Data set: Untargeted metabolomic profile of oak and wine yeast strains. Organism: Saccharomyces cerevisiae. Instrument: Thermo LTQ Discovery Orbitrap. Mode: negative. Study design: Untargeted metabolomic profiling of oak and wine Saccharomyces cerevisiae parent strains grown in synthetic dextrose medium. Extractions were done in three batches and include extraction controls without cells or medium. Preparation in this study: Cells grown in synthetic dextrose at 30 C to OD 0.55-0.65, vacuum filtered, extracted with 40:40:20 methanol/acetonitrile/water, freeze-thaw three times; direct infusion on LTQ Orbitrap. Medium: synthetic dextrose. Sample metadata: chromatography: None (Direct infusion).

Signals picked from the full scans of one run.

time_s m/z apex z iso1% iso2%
15 356.904 3.6e4 - - -
15 320.988 2.7e4 - - -
16 228.919 6.6e4 - - -
16 153.017 5.1e4 - - -
16 336.962 4.9e4 - - -
16 485.785 4.2e4 - - -
16 169.987 4.1e4 - - -
16 361.008 4.6e4 - - -
17 76.970 5.9e5 - - -
17 268.860 4.3e4 - - -
17 290.871 4.1e4 - - -
17 94.981 1.9e6 - - -
18 330.864 4.1e4 - - -
18 252.886 4.3e4 - - -
18 235.041 2.7e4 - - -
18 281.108 1.0e5 - - -
19 103.057 5.3e4 - - -
19 308.928 5.2e4 - - -
19 158.971 4.6e4 - - -
20 269.249 4.7e4 - - -
20 134.917 6.8e4 - - -
20 238.860 6.6e4 - - -
20 60.993 6.1e4 - - -
20 251.098 4.8e4 - - -
20 311.296 4.6e4 - - -
20 323.190 3.9e4 - - -
21 157.064 1.7e5 - - -
21 154.916 5.9e4 - - -
21 336.818 3.6e4 - - -
21 196.975 3.6e4 - - -
21 197.123 2.3e4 - - -
22 147.068 4.2e4 - - -
23 230.950 6.4e4 - - -
23 332.999 3.6e4 - - -
23 304.926 3.5e4 - - -
23 195.920 3.5e4 - - -
23 358.800 8.2e4 - - -
23 439.275 3.0e4 - - -
24 145.099 4.9e4 - - -
24 236.862 2.5e5 - - -
